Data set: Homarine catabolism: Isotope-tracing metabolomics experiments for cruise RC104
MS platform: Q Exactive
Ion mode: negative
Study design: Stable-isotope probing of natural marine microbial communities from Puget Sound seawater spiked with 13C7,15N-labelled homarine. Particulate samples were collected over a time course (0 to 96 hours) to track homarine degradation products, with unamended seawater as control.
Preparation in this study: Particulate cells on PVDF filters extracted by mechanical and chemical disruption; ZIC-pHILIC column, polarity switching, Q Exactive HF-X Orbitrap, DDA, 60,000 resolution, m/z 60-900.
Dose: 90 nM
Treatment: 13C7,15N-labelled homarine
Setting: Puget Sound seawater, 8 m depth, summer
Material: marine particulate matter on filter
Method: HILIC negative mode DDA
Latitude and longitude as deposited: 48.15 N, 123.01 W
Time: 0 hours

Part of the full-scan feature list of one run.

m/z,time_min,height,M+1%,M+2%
172.0275,10.34,3.3e4,-,-
161.9017,10.34,3.2e4,-,-
152.0455,10.34,2.5e4,-,-
138.0660,10.34,2.5e4,-,-
177.0772,10.34,2.1e4,-,-
314.9053,10.34,2.0e4,-,-
172.0619,10.34,2.0e4,-,-
196.0640,10.34,1.7e4,-,-
84.0190,10.34,1.6e4,-,-
187.0617,10.34,1.6e4,-,-
130.9156,10.34,1.5e4,-,-
161.0823,10.34,1.1e4,-,-
198.9536,10.36,4.4e4,-,-
163.0269,10.36,3.6e4,-,-
65.9972,10.36,3.5e4,-,-
96.9759,10.36,3.4e4,-,-
198.0779,10.36,1.6e4,-,-
148.8903,10.36,1.6e4,-,-
128.9179,10.36,1.3e4,-,-
140.9747,10.38,4.2e4,-,-
183.9507,10.38,1.6e4,-,-
130.8603,10.38,1.6e4,-,-
220.9734,10.40,2.7e4,-,-
258.9209,10.40,1.9e4,-,-
195.9756,10.40,1.5e4,-,-
250.8354,10.40,1.5e4,-,-
286.8798,10.40,1.4e4,-,-
136.8797,10.42,4.1e4,-,-
96.9532,10.42,3.3e4,-,-
117.9997,10.42,3.0e4,-,-
116.0340,10.42,2.6e4,-,-
190.8441,10.42,1.9e4,-,-
238.7920,10.42,1.3e4,-,-
87.9713,10.44,6.4e4,-,-
89.9684,10.44,4.8e4,-,-
108.9007,10.44,3.9e4,-,-
185.9487,10.44,2.3e4,-,-
197.9572,10.44,1.8e4,-,-
100.0390,10.44,1.5e4,-,-
193.9783,10.44,1.4e4,-,-
128.5138,10.44,1.3e4,-,-
131.2757,10.44,1.3e4,-,-
96.9208,10.46,6.2e4,-,-
142.9718,10.46,4.1e4,-,-
160.9049,10.46,3.1e4,-,-
106.9214,10.46,1.8e4,-,-
159.0765,10.46,1.7e4,-,-
61.0256,10.46,1.7e4,-,-
96.0078,10.46,1.7e4,-,-
100.0027,10.46,1.6e4,-,-
76.9576,10.46,1.6e4,-,-
130.5022,10.46,1.4e4,-,-
246.0568,10.47,5.3e4,-,-
123.0187,10.47,2.0e4,-,-
212.2366,10.47,1.5e4,-,-
156.0557,10.47,1.2e4,-,-
250.0484,10.50,4.2e4,-,-
96.9532,10.50,2.9e4,-,-
115.9197,10.50,2.4e4,-,-
125.9451,10.50,1.9e4,-,-
97.0186,10.50,1.6e4,-,-
195.9347,10.50,1.4e4,-,-
144.9689,10.50,1.3e4,-,-
123.9481,10.52,1.8e4,-,-
291.0665,10.54,4.5e4,-,-
330.9187,10.54,2.5e4,-,-
186.8499,10.54,2.0e4,-,-
172.8312,10.54,1.8e4,-,-
290.0729,10.54,1.4e4,-,-
185.9271,10.54,1.2e4,-,-
150.8873,10.54,1.1e4,-,-
253.0927,10.57,3.5e4,-,-
219.0449,10.57,2.7e4,-,-
62.9840,10.57,1.8e4,-,-
249.0547,10.57,1.7e4,-,-
217.0479,10.58,7.7e4,-,-
112.9843,10.58,4.7e4,-,-
121.0507,10.60,8.1e4,-,-
147.0665,10.60,7.7e4,-,-
159.0666,10.60,7.6e4,-,-
90.0084,10.60,6.7e4,-,-
186.0776,10.60,6.5e4,-,-
175.0617,10.60,5.9e4,-,-
93.0081,10.60,5.8e4,-,-
189.0773,10.60,4.8e4,-,-
144.0556,10.60,4.7e4,-,-
133.0396,10.60,4.1e4,-,-
137.0345,10.60,4.1e4,-,-
96.0554,10.60,3.7e4,-,-
119.0238,10.60,3.6e4,-,-
187.0615,10.60,3.6e4,-,-
188.8471,10.60,3.4e4,-,-
146.0349,10.60,3.4e4,-,-
161.0456,10.60,3.2e4,-,-
173.0818,10.60,2.5e4,-,-
138.0661,10.60,2.3e4,-,-
170.8808,10.60,2.0e4,-,-
174.8276,10.60,1.7e4,-,-
140.0454,10.60,1.5e4,-,-
202.8597,10.60,1.4e4,-,-
